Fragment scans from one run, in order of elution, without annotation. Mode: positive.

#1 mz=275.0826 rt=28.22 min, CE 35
(155.0710,100) (147.0672,68) (154.0669,65) (149.0690,64) (153.0836,56) (148.0719,52) (233.1798,9) (191.1980,7) (181.1460,5) (190.0659,4) (119.0600,4) (121.0528,3) (180.1298,3) (189.0719,2) (232.1981,2) (123.0786,2) (120.1152,2) (231.1366,2) (122.0014,1) (257.1081,1) (91.0588,1) (151.0910,1)

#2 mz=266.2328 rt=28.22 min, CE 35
(238.0201,100) (202.1036,53) (166.1228,14) (174.1566,7) (167.1347,6) (222.9313,4) (221.0191,3) (138.0709,3) (203.0467,2) (250.2360,1) (240.3007,1) (174.7949,1) (249.2284,1)

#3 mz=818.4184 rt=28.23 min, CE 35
(786.6413,100) (736.3378,49) (680.0275,48) (777.7646,35) (736.9916,22) (778.4472,20) (665.8351,17) (800.9758,14) (744.2665,14) (722.6672,13) (744.9725,10) (472.2789,10) (687.8604,8) (571.2879,6) (642.4293,5) (666.4926,4) (681.4857,4) (727.8874,4) (808.3657,3) (308.2854,3) (408.1653,3) (455.2734,3) (662.5057,3) (611.3412,3) (764.4046,2) (678.4276,2) (779.9094,2) (698.7931,2)

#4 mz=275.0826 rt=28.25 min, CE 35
(155.0880,100) (147.0650,62) (149.1340,59) (154.0824,57) (153.0031,53) (148.0926,48) (233.1458,9) (191.1818,7) (181.0842,6) (190.1844,4) (121.1001,4) (257.2353,3) (180.1773,3) (119.0999,2) (189.1678,2) (232.1668,2) (122.0968,2) (120.0878,1)

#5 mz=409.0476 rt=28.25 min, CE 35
(390.4502,100) (391.4562,80) (368.0887,51) (204.2258,27) (367.3508,20) (365.0541,19) (314.3109,18) (363.1662,15) (377.3552,13) (296.9052,11) (339.0562,10) (311.3048,9) (277.2509,9) (283.0605,8) (298.2382,8) (347.2102,7) (289.0424,6) (152.9499,4) (146.8727,4) (304.1724,3)

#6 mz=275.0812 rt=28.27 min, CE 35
(155.0551,100) (154.0865,69) (149.0699,65) (147.0516,63) (153.0293,58) (148.0806,47) (233.0983,8) (191.1835,7) (181.1692,6) (121.1589,4) (180.1895,3) (257.2273,3) (123.0549,3) (190.0476,3) (179.1047,2) (119.0986,2) (189.1394,2) (232.0654,1) (122.0788,1)

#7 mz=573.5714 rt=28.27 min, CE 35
(301.1589,100) (543.6793,61) (466.6667,56) (556.2221,31) (288.8972,30) (264.0096,27) (410.2343,23) (367.0255,21) (448.0615,18) (538.3668,16) (468.2245,15) (529.4063,13) (514.1282,13) (483.1757,13) (555.2263,11) (376.1002,9) (438.1446,9) (344.1318,9) (411.1888,9) (361.1367,7) (381.0371,6) (452.8547,6) (276.8856,4)

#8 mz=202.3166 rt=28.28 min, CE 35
(174.0048,100) (175.0602,40) (166.0677,24) (161.1281,18) (184.1264,11) (119.1543,9) (130.0907,8) (138.1163,3) (167.1054,3) (167.9323,2)

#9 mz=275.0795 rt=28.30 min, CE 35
(155.0043,100) (154.0273,62) (149.1171,61) (147.0903,58) (148.0859,54) (153.0244,53) (233.0635,6) (191.1083,6) (181.1227,5) (180.1329,4) (121.1097,4) (190.1671,3) (189.1951,3) (119.1274,2) (257.0921,2) (178.8961,2) (120.0584,2) (152.1404,1) (232.2867,1) (231.2145,1)

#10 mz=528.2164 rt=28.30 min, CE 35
(414.1354,100) (509.9993,51) (505.3408,48) (399.2701,35) (415.5030,32) (511.2992,25) (241.0376,23) (374.2830,17) (492.8106,16) (460.7867,15) (486.2938,14) (369.3378,8) (335.2188,8) (245.8982,5) (239.9095,5)

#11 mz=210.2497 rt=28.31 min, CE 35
(182.1440,100) (180.9679,48) (168.0371,46)

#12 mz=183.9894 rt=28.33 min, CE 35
(156.1284,100)

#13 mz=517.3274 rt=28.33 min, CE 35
(472.7402,100) (485.1989,67) (173.0870,67) (473.3534,59) (499.3104,41) (475.2475,38) (157.1653,19) (311.3490,12) (458.4806,11) (269.2839,9) (223.1633,7)

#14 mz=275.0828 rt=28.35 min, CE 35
(155.1320,100) (154.0297,69) (149.1135,66) (147.0704,64) (153.0226,61) (148.0132,46) (181.1276,8) (233.1025,7) (191.2137,5) (190.1129,4) (180.0110,4) (119.1060,4) (257.2104,3) (189.0042,3) (121.1461,3) (179.1059,2) (232.1232,2) (151.0275,2) (120.1419,1) (122.0889,1) (123.0503,1) (163.1428,1)

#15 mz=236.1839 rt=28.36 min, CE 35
(86.0761,100) (87.0889,62) (166.1795,10) (180.1760,1)

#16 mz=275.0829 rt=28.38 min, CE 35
(155.0445,100) (149.1216,59) (147.0940,59) (154.0172,55) (148.1299,52) (152.9839,45) (181.1190,7) (233.1529,7) (191.0796,6) (189.0890,3) (119.0489,3) (257.1806,3) (179.0163,3) (180.1047,2) (232.1155,2) (190.0569,2) (123.1567,2) (120.1630,2) (151.0430,1)

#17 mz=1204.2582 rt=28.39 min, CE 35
(909.2933,100) (1122.8485,62) (1139.1332,59) (1141.4453,36) (1082.5042,34)

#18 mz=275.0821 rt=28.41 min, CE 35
(155.0394,100) (154.0793,68) (147.0339,62) (149.0433,61) (148.0457,48) (153.0338,48) (233.1226,8) (181.1441,7) (191.1298,5) (107.0521,4) (121.1168,4) (189.0100,3) (119.0427,3) (180.0494,3) (190.1436,2) (120.1595,2) (257.1868,2) (179.1292,1) (123.1280,1) (151.1483,1)

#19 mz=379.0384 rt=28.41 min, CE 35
(310.9530,100) (309.9708,31)

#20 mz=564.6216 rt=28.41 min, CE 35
(542.8094,100) (534.8087,38) (353.3758,30) (547.0550,29) (552.6889,24) (432.2454,24) (543.9464,24) (544.9501,22) (429.3466,21) (536.6287,20) (509.2370,20) (476.3797,17) (547.8273,15) (485.4412,12) (471.5654,12) (465.5526,12) (245.1272,10) (503.7657,10) (533.1674,9) (546.3058,8) (331.1549,8) (472.3654,8) (439.3453,6) (310.8935,6) (518.3868,6) (210.1337,4) (305.1500,4) (478.4323,4)

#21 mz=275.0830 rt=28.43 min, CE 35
(155.1391,100) (149.0610,62) (147.0672,60) (154.0460,57) (148.0714,52) (153.0007,45) (181.1156,9) (233.1033,7) (191.0242,6) (121.1171,3) (180.0658,3) (257.1603,3) (179.0518,2) (189.0004,2) (190.0146,2) (151.1115,1) (232.0345,1) (247.2458,1) (231.0780,1)

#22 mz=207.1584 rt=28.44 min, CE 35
(151.1254,100) (193.1052,30) (189.0512,25) (190.9340,22) (192.0488,18) (178.9446,16) (170.0109,5) (107.0236,4) (166.0294,2)

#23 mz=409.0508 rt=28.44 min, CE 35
(390.4431,100) (391.3016,84) (367.9759,31) (377.2276,10) (311.0991,9) (359.6562,8) (290.9253,8) (376.0377,8) (348.3746,7) (267.3329,7) (367.0923,7) (354.9751,4) (372.4344,4) (284.9593,4) (363.0963,3) (289.0558,3) (209.2466,3) (296.2063,3) (319.1592,2) (351.4226,2) (260.2051,2) (350.3899,2) (282.9923,1)

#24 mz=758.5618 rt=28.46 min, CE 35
(502.4664,100) (281.0606,77) (478.5828,59) (667.4522,46) (520.3864,31) (573.5115,28) (740.0074,26) (325.2217,18) (496.0381,16) (575.4623,10) (496.6518,9) (355.2990,9) (665.3259,8) (582.1601,7) (341.0595,6) (414.9590,5) (612.6265,5) (431.1487,5) (486.2096,5) (248.8629,3)

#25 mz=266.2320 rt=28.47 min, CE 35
(238.0522,100) (202.0653,61) (166.0513,12) (173.9916,7) (167.0936,5) (222.9052,3) (137.8952,2) (248.1450,2) (174.9542,1) (232.2498,1)

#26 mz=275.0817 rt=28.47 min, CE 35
(155.0775,100) (149.1444,71) (147.0653,65) (154.0471,61) (153.0613,55) (148.0536,52) (107.1402,7) (233.1428,7) (191.1383,6) (181.1547,4) (119.0878,3) (121.0621,3) (257.1025,3) (169.1145,3) (190.0797,2) (189.0798,2) (231.2628,1) (122.1420,1)

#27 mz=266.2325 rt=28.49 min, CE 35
(237.9794,100) (201.9985,65) (174.0554,11) (166.9842,10) (222.9955,9) (166.1242,9) (175.0366,5) (138.0698,3) (194.9654,2) (202.9988,2) (161.1548,2) (177.0494,1) (238.9371,1)

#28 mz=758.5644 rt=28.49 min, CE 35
(502.6057,100) (746.9467,55) (731.6955,30) (740.2878,27) (570.0602,25) (709.8043,23) (583.3594,22) (478.3967,19) (714.1690,17) (443.2272,16) (281.0234,15) (712.3190,15) (607.2714,14) (702.4904,13) (621.9745,10) (429.2266,8) (342.2037,8) (496.2673,7) (729.9041,6) (553.0361,6) (298.7731,6) (639.2343,5)

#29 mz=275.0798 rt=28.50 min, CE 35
(155.0321,100) (147.0637,67) (154.0567,66) (149.1548,65) (153.0304,52) (148.0930,47) (191.1079,8) (233.0880,7) (181.0415,6) (107.1311,6) (257.1324,5) (180.1034,3) (119.0305,3) (189.1027,3) (179.0685,3) (190.1077,2) (169.0641,2) (120.1293,2) (231.1964,1) (123.1142,1) (232.1643,1) (122.1449,1)

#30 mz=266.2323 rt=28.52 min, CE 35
(238.0233,100) (202.0652,51) (167.0659,10) (174.1157,10) (166.0927,10) (251.1082,4) (203.0951,3) (222.9749,3) (238.9739,2) (221.1397,1) (248.2852,1) (195.0622,1) (203.9481,1)

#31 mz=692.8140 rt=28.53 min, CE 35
(530.5278,100) (674.1887,67) (443.5056,44) (505.3155,43) (531.1940,43) (669.8336,37) (605.3175,29) (665.2797,28) (632.6135,26) (628.2088,24) (675.0850,23) (521.8940,23) (395.0889,20) (653.9212,19) (607.9330,17) (611.4431,16) (453.5035,14) (520.9864,13) (556.5264,13) (481.3298,11) (613.0511,11) (222.0036,10) (387.4495,9) (455.3018,9) (649.3797,8) (529.6428,7) (533.6112,6) (580.6373,6)

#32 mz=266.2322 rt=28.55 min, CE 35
(238.0312,100) (202.0359,59) (249.1883,14) (174.1148,12) (166.1273,10) (167.1383,8) (248.1765,5) (222.1890,5) (219.9111,4) (223.0567,3) (194.9483,3) (203.1672,3) (229.9999,2) (205.1922,2) (239.1522,1) (225.2451,1)

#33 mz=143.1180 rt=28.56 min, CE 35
(125.0954,100) (102.1368,20) (134.0893,15) (97.0822,8) (115.1118,7) (98.9656,2) (120.0840,1) (83.0872,1) (135.1454,1)

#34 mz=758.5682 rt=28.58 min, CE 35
(553.7508,100) (502.3516,72) (478.4528,52) (617.3434,50) (496.3099,47) (739.6710,40) (740.4583,39) (591.2679,38) (578.5804,34) (476.2997,33) (571.0444,30) (647.5411,30) (629.0991,26) (327.3596,23) (726.7192,21) (445.1956,18) (741.1601,15) (415.2791,15) (660.2452,14) (609.9381,9) (713.2819,7) (646.0391,7) (341.2848,6) (503.0544,4)

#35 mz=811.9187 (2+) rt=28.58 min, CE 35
(737.3228,100) (680.9533,53) (736.6635,37) (788.9886,30) (737.9439,23) (680.2038,21) (723.2061,19) (1166.5183,18) (1165.5544,16) (666.9674,12) (794.0937,11) (1164.4841,9) (1066.4604,8) (1222.5212,8) (1067.5072,8) (1223.5563,8) (666.3356,7) (728.6868,7) (794.7566,6) (802.2966,5) (995.4000,4) (1167.6353,3) (724.0270,3) (996.3521,3) (780.5754,3) (308.2264,3) (682.5975,3) (1065.3860,3)

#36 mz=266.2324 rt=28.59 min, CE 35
(237.9838,100) (202.0667,56) (249.1389,44) (166.0663,10) (167.0942,10) (248.1476,7) (174.0495,5) (230.0172,3) (238.9619,3) (202.9730,3) (222.9637,2) (225.1922,1) (101.1239,1) (123.1493,1)

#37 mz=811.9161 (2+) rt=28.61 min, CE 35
(737.4938,100) (680.5721,72) (736.7902,58) (788.8094,26) (723.3039,20) (1166.5579,19) (794.0757,18) (666.9294,15) (681.3674,12) (1165.5398,10) (1223.6295,9) (1067.5010,9) (728.4789,8) (1066.5337,8) (789.4919,7) (1222.4680,6) (1164.6213,5) (802.4454,5) (738.4390,5) (1065.3693,4) (724.0530,4) (996.4402,3) (1167.5128,3) (308.2882,3) (665.8699,3) (794.9381,3) (994.5344,3) (682.2267,3)

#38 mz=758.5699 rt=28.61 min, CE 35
(502.2928,100) (478.2539,57) (573.9967,44) (722.0613,40) (676.6590,40) (280.8589,30) (733.7036,30) (325.0987,21) (714.1982,20) (496.4408,20) (575.3361,19) (611.3589,18) (597.6230,18) (740.2841,17) (560.5044,16) (702.9948,14) (604.5866,10) (616.2305,10) (701.4969,8) (298.9633,7) (478.8542,7) (429.1913,4)

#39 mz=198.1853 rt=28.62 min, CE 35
(69.0708,100) (93.0779,90) (95.1292,87) (111.1299,78) (100.0677,66) (125.1500,61) (114.0980,55) (86.1075,46) (79.1053,41) (139.1201,36) (177.0376,24) (163.1096,21) (124.1205,20) (85.0939,16) (137.1174,11) (154.1915,9) (138.1437,9) (81.9591,8) (140.1545,7) (70.0562,5) (58.0576,5) (60.0808,4) (152.1488,4) (157.0491,4) (102.1349,3) (170.2192,2) (99.0990,2) (113.0841,2)

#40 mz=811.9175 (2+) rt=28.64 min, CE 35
(737.4685,100) (680.9097,49) (736.6995,41) (680.1404,21) (788.7827,20) (1166.4717,16) (723.1815,15) (666.8803,11) (1165.5554,11) (794.2227,11) (1223.5260,8) (789.4319,8) (1067.4562,7) (666.2042,7) (1164.6738,6) (1222.5154,5) (728.5099,5) (1167.4573,5) (1065.5044,4) (724.0223,4) (308.2392,4) (738.5927,4) (1066.4781,4) (802.5881,4) (795.0044,3) (994.3242,3) (995.5024,3) (1221.5206,2)

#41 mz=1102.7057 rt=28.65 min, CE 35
(666.2793,100) (665.3015,87) (1084.6073,46) (648.2146,37) (1044.4802,28) (486.2911,27) (647.2042,26) (485.3005,18) (608.2229,15) (892.3300,10) (607.2688,9) (514.0926,6) (620.5005,6) (989.5573,6) (893.2765,6) (487.3526,5) (1043.7776,5) (971.3759,4) (536.4872,4) (835.3420,4) (713.7919,4) (778.2473,4) (504.3014,4) (988.2578,4) (746.5270,4) (667.0816,3) (505.3517,3) (876.4653,3)

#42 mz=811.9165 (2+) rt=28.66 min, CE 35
(737.4642,100) (680.9716,54) (736.6552,32) (680.2283,29) (788.9808,21) (1166.4962,17) (666.6722,15) (723.1491,15) (794.1685,14) (1165.4775,12) (802.5894,8) (1164.5012,7) (728.7144,7) (1223.5061,6) (1066.5647,4) (789.7828,4) (1222.5574,4) (738.4716,4) (794.9236,3) (1067.5087,3) (1167.5674,3) (667.3958,3) (995.3757,3) (724.1639,3) (665.6375,3) (1221.5610,2) (308.1736,2) (788.2657,2)

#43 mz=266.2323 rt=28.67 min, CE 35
(237.9310,100) (201.9557,57) (249.0661,19) (174.0250,9) (166.0165,8) (167.1528,7) (203.0627,5) (239.0046,5) (256.9354,4) (138.0452,4) (175.0229,4) (223.0697,4) (230.1667,4) (219.9024,2) (224.9402,2) (222.1855,1) (234.9645,1) (179.0968,1)

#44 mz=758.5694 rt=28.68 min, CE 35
(502.5210,100) (478.4880,91) (496.5086,70) (518.0914,51) (681.8466,43) (598.6987,38) (281.1133,32) (622.3571,27) (654.2368,26) (740.7136,21) (324.9365,20) (575.4753,20) (665.5140,17) (696.2496,17) (637.3915,16) (717.8098,15) (602.5458,15) (432.4485,12) (695.4573,12) (578.4894,11) (722.0467,10) (573.5240,9) (500.8138,9) (442.9771,8) (703.1441,8) (277.9781,8) (593.0295,7) (586.5787,6)

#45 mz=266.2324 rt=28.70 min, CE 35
(238.0370,100) (201.9969,46) (249.0913,42) (257.2433,18) (167.0358,10) (174.1266,7) (166.0679,6) (138.1087,4) (230.2013,3) (206.0413,3) (239.0927,3) (222.8653,2) (194.9410,2) (204.1718,2) (202.9958,2) (222.2049,2) (258.1814,2) (100.0788,1) (220.0828,1) (119.0297,1)

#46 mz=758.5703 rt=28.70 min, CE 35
(660.3292,100) (478.3488,87) (496.2303,79) (281.2165,79) (502.3959,69) (415.1594,59) (553.7111,58) (739.9477,58) (714.4749,40) (646.2737,31) (587.9695,30) (575.9058,26) (289.2909,24) (344.7267,24) (457.3324,24) (645.4765,20) (644.4249,18) (389.0317,14) (741.2247,14) (705.0129,12) (642.5408,9) (713.8211,9) (354.9271,8)

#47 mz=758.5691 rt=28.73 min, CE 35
(502.3428,100) (281.0450,81) (478.4612,65) (594.1124,47) (655.2713,44) (678.4952,35) (677.3010,34) (496.0831,33) (236.8744,32) (575.3483,29) (696.4193,26) (652.5933,20) (520.5826,19) (666.0947,12) (612.4225,11) (514.3795,10) (428.6763,8)

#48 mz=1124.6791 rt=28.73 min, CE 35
(1066.5758,100) (1106.5312,27) (1065.7743,18) (995.6372,8) (1038.5977,4) (1096.6566,3) (1067.5699,3) (1062.6465,2) (994.4778,2) (864.6163,2) (899.5690,2) (1096.0311,1)

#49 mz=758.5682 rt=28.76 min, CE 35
(496.3472,100) (281.0767,56) (478.3184,55) (502.2759,48) (369.2373,26) (719.3216,25) (722.2586,22) (658.1746,21) (712.3308,21) (434.0056,20) (372.1690,15) (676.6803,13) (740.0744,11) (749.0358,10) (627.9748,10) (414.9041,8) (395.2434,8) (577.1015,8) (698.1476,7) (573.6426,6) (688.3362,6)

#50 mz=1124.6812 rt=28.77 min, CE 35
(1066.5896,100) (1065.5828,31) (1106.5623,25) (995.5371,7) (1105.5742,7) (1067.5917,4) (1096.5657,4) (1038.6414,3) (994.5570,3) (864.5199,2) (1062.7616,1) (899.4960,1) (1095.6252,1) (1037.7825,1) (949.6873,1)

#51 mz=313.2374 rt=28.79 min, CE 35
(295.3016,100) (285.1296,94) (247.1548,67) (248.1645,48) (249.1994,35) (271.0231,29) (286.0977,27) (204.2128,14) (205.1098,11) (283.9945,10) (271.9301,10) (246.0117,10) (269.9128,8) (205.9460,8) (212.1757,8) (277.0201,8) (250.0511,6) (171.0842,5) (209.1249,4) (245.2267,4) (201.2565,4) (213.0875,4) (151.1669,3) (178.0384,3) (105.9822,3) (207.1030,3) (168.2009,2) (108.1489,2)

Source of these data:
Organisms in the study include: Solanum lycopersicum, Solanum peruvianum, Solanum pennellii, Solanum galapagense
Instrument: LTQ-FT (Thermo Fisher Scientific)
Sample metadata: organism: Solanum galapagense; tissue: fruit; cultivar: LA1408
Dataset: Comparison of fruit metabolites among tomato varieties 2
